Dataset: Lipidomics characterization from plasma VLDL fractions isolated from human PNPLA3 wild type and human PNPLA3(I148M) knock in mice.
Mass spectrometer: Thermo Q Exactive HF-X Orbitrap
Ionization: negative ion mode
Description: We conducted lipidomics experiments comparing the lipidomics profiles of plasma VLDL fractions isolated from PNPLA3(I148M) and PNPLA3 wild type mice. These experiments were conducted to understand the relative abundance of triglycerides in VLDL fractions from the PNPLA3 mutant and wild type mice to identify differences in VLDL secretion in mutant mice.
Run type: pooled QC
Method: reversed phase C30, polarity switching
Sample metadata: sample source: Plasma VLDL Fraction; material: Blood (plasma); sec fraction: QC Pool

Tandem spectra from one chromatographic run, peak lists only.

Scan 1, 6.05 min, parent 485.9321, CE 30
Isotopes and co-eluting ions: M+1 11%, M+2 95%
<mz_array>61.987 80.061 98.904 132.855 165.094 168.137 218.834 292.260 322.744 339.929 398.093 405.017</mz_array>
<intensity_array>1.00 0.12 0.12 0.12 0.14 0.14 0.14 0.15 0.14 0.13 0.14 0.14</intensity_array>

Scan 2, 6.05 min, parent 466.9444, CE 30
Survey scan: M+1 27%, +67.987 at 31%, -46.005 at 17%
<mz_array>69.989 162.138 287.228 291.052 427.094 443.042</mz_array>
<intensity_array>0.55 1.00 0.57 0.61 0.63 0.79</intensity_array>

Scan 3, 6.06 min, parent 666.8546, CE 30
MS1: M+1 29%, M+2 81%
<mz_array>74.960 100.933 115.841 115.919 141.091 158.975 162.948 178.137 213.988 375.004 378.277 380.170 437.088 447.175</mz_array>
<intensity_array>0.19 0.76 0.18 1.00 0.19 0.56 0.17 0.20 0.21 0.19 0.22 0.20 0.18 0.21</intensity_array>

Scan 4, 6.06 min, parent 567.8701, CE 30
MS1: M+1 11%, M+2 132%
<mz_array>61.987 126.149 210.249 210.261 350.857</mz_array>
<intensity_array>0.41 0.07 0.36 1.00 0.08</intensity_array>

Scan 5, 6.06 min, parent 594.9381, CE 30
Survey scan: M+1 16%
<mz_array>61.987 93.939 115.919 147.161 206.110 214.181 228.256 316.094 484.813</mz_array>
<intensity_array>0.17 0.19 0.20 0.17 0.17 1.00 0.18 0.19 0.21</intensity_array>

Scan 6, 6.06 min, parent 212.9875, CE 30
<mz_array>67.046 68.995 112.985 118.923 119.853 128.009 168.989 180.907</mz_array>
<intensity_array>0.05 0.07 0.28 0.12 0.04 1.00 0.44 0.06</intensity_array>

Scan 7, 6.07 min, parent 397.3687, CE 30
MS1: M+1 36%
<mz_array>59.013 63.007 64.042 101.898 161.048 162.151 291.289 321.975 340.919 397.368</mz_array>
<intensity_array>1.00 0.22 0.24 0.27 0.23 0.28 0.23 0.24 0.22 0.40</intensity_array>

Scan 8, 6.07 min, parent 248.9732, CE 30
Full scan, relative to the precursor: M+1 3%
<mz_array>210.240 248.973</mz_array>
<intensity_array>0.01 1.00</intensity_array>

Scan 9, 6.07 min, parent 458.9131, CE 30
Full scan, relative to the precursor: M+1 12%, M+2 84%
<mz_array>76.190 79.631 103.877 106.449 111.535 132.010 197.308 214.506 214.540 372.035 385.562</mz_array>
<intensity_array>0.24 0.26 0.26 0.27 0.26 0.24 0.26 1.00 0.28 0.28 0.29</intensity_array>

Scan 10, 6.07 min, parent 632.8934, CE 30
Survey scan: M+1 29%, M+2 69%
<mz_array>64.906 100.933 115.920 158.974 210.161 210.173 219.076 234.270 288.999 339.199 364.027</mz_array>
<intensity_array>0.11 0.13 0.17 0.12 0.43 1.00 0.08 0.09 0.10 0.08 0.09</intensity_array>

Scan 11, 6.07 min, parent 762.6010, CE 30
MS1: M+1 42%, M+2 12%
<mz_array>61.987 68.005 151.106 168.945 210.263 263.727 306.196 486.239 502.054 518.384 543.999 583.965 603.977 737.896</mz_array>
<intensity_array>1.00 0.05 0.04 0.05 0.08 0.04 0.05 0.06 0.06 0.05 0.06 0.06 0.07 0.05</intensity_array>

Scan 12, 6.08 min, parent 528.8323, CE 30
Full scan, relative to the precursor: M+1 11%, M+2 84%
<mz_array>64.080 81.986 88.043 97.087 317.117 324.852 392.905 468.036</mz_array>
<intensity_array>0.85 0.97 0.98 0.97 0.95 0.92 1.00 0.90</intensity_array>

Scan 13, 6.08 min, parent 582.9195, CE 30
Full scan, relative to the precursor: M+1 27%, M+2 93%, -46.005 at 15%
<mz_array>77.886 79.988 115.920 160.049 162.158 321.113 381.867</mz_array>
<intensity_array>0.58 0.59 1.00 0.64 0.75 0.64 0.68</intensity_array>

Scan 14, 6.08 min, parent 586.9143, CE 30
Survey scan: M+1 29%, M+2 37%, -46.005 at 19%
<mz_array>158.975 334.938 409.216 414.937 427.359 535.054</mz_array>
<intensity_array>1.00 0.65 0.67 0.67 0.69 0.70</intensity_array>

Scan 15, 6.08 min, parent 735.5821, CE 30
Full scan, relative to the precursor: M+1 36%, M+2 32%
<mz_array>54.058 57.009 103.989 107.117 124.892 127.002 147.905 154.852 168.169 182.171 210.926 210.939 425.960 432.069 674.890</mz_array>
<intensity_array>0.12 0.12 0.12 0.12 0.12 0.12 0.13 0.13 0.13 0.12 1.00 0.47 0.14 0.20 0.15</intensity_array>

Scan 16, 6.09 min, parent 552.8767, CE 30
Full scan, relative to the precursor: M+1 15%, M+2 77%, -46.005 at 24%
<mz_array>51.991 66.018 88.886 93.935 213.029 213.041 215.151 306.238 475.661 530.508</mz_array>
<intensity_array>0.16 0.16 0.16 0.16 0.33 1.00 0.14 0.18 0.17 0.19</intensity_array>

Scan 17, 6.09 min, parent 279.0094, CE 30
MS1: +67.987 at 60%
<mz_array>62.080 128.009 190.774 213.916 273.077</mz_array>
<intensity_array>0.05 1.00 0.05 0.29 0.05</intensity_array>

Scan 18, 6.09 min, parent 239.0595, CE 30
<mz_array>75.907 91.021 93.017 181.864 195.138 211.057 214.969 223.028</mz_array>
<intensity_array>0.07 0.08 0.09 0.07 0.23 0.66 0.07 1.00</intensity_array>

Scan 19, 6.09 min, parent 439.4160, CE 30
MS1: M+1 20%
<mz_array>54.012 59.013 101.066 104.056 128.895 143.071 185.160 274.893 321.114 334.820 381.244 395.389 439.416</mz_array>
<intensity_array>0.38 0.65 0.36 0.40 0.36 0.36 0.40 0.34 0.43 0.36 0.42 0.44 1.00</intensity_array>

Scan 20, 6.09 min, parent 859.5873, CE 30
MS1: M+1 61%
<mz_array>74.011 77.002 100.932 105.953 115.920 158.975 201.159 201.248 613.167</mz_array>
<intensity_array>0.17 0.17 0.60 0.18 1.00 0.63 0.18 0.18 0.21</intensity_array>

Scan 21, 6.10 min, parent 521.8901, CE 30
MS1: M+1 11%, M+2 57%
<mz_array>58.021 61.987 95.034 129.015 140.007 210.184 235.818 304.013 309.841 464.177 465.209 465.907</mz_array>
<intensity_array>0.05 0.55 0.06 0.05 0.06 1.00 0.05 0.06 0.06 0.06 0.08 0.07</intensity_array>

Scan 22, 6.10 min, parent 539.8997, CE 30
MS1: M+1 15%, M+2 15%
<mz_array>57.079 95.084 159.072 160.103 211.173 239.108 260.769</mz_array>
<intensity_array>0.10 0.09 0.09 0.11 1.00 0.09 0.09</intensity_array>

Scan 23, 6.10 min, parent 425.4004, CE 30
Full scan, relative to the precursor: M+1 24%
<mz_array>51.078 59.013 69.994 90.951 92.023 106.026 188.185 214.081 225.073 247.149 249.807 251.282 391.101 395.389 425.400</mz_array>
<intensity_array>0.26 1.00 0.24 0.22 0.24 0.23 0.25 0.25 0.26 0.25 0.27 0.24 0.29 0.37 0.61</intensity_array>

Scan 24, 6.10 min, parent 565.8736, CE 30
<mz_array>61.987 81.995 100.107 123.855 130.147 170.107 180.005 426.085 436.725 563.406</mz_array>
<intensity_array>1.00 0.42 0.50 0.37 0.38 0.39 0.36 0.50 0.40 0.42</intensity_array>

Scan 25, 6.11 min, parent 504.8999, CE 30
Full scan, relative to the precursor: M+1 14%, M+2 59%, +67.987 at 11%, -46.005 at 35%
<mz_array>55.034 171.970 174.043 293.339 304.247 390.163 458.302</mz_array>
<intensity_array>0.90 0.92 0.97 0.87 0.84 1.00 0.91</intensity_array>

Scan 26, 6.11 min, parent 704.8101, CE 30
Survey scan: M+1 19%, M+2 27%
<mz_array>51.917 59.074 66.971 95.898 96.980 97.893 102.894 115.920 127.153 194.982 330.386 455.529 512.667 519.202</mz_array>
<intensity_array>0.40 0.40 0.53 0.38 0.38 0.35 0.44 1.00 0.43 0.43 0.49 0.49 0.43 0.43</intensity_array>

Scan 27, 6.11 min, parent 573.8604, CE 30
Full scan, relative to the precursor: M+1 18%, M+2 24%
<mz_array>61.987 71.890 79.086 116.901 148.140 162.143 308.303 564.125</mz_array>
<intensity_array>1.00 0.40 0.41 0.49 0.41 0.43 0.49 0.49</intensity_array>

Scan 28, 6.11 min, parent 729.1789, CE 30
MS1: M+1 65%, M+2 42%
<mz_array>68.929 115.865 124.167 136.021 165.040 199.795 467.759 470.385</mz_array>
<intensity_array>0.54 0.54 0.53 0.51 1.00 0.48 0.64 0.63</intensity_array>

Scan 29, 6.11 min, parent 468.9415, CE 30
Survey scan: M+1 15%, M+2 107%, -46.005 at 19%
<mz_array>58.923 59.087 106.019 133.975 332.843 391.216</mz_array>
<intensity_array>0.85 0.81 0.90 0.78 1.00 0.82</intensity_array>

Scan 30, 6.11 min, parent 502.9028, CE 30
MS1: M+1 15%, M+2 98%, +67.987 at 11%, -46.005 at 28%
<mz_array>88.866 105.133 105.937 148.166 261.159 340.779 450.271</mz_array>
<intensity_array>0.86 0.82 0.76 0.79 0.85 0.87 1.00</intensity_array>

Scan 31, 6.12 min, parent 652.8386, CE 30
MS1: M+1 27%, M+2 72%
<mz_array>97.069 100.933 115.920 128.132 155.873 158.975 169.884 297.854 324.168 372.768 603.971</mz_array>
<intensity_array>0.17 0.52 1.00 0.15 0.15 0.45 0.17 0.15 0.16 0.15 0.20</intensity_array>

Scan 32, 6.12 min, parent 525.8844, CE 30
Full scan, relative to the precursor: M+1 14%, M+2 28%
<mz_array>61.987 94.037 139.997 144.141 266.224 416.189 448.961</mz_array>
<intensity_array>1.00 0.45 0.44 0.55 0.47 0.51 0.48</intensity_array>

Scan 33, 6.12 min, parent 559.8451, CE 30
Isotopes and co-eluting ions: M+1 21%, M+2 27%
<mz_array>61.987 76.954 81.926 87.095 123.138 202.940 229.226 267.171 298.850 399.174 416.265</mz_array>
<intensity_array>1.00 0.44 0.44 0.44 0.41 0.49 0.55 0.41 0.45 0.43 0.50</intensity_array>

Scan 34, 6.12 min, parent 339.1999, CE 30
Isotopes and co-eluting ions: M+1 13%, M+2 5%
<mz_array>121.909 121.915 148.123 162.145 212.774 212.786 273.716 331.681 339.200</mz_array>
<intensity_array>0.03 0.03 0.04 0.04 0.05 0.17 0.03 0.03 1.00</intensity_array>

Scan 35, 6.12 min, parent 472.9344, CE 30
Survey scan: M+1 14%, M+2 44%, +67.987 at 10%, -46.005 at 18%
<mz_array>106.079 162.132 180.175 294.747 342.102 468.094</mz_array>
<intensity_array>0.80 1.00 0.86 0.82 0.77 0.83</intensity_array>

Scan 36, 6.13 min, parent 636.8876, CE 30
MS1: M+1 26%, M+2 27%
<mz_array>79.064 115.920 277.271 492.483 543.177 600.823</mz_array>
<intensity_array>0.67 1.00 0.77 0.72 0.77 0.90</intensity_array>

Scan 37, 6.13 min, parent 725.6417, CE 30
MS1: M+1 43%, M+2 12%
<mz_array>120.147 166.991 285.319 292.952 701.249</mz_array>
<intensity_array>0.93 0.93 0.90 0.78 1.00</intensity_array>

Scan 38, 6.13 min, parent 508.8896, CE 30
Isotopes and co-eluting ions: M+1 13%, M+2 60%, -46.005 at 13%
<mz_array>155.072 298.845 349.155 350.797 352.286 440.289</mz_array>
<intensity_array>0.83 0.96 1.00 0.91 0.94 0.87</intensity_array>

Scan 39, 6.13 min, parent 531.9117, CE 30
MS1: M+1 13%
<mz_array>61.987 110.150 163.176 178.080 193.971 215.000 223.801 315.834 463.308</mz_array>
<intensity_array>1.00 0.37 0.37 0.31 0.32 0.30 0.37 0.35 0.33</intensity_array>

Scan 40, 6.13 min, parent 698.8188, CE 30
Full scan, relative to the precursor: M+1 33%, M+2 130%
<mz_array>70.087 75.012 79.887 81.039 92.079 98.094 100.932 115.920 129.909 158.974 213.816 220.202 229.005 229.091 270.792 304.771 439.384 446.732 518.378 562.852</mz_array>
<intensity_array>0.37 0.35 0.33 0.37 0.41 0.38 1.00 0.84 0.41 0.47 0.36 0.36 0.37 0.36 0.37 0.39 0.35 0.40 0.36 0.42</intensity_array>
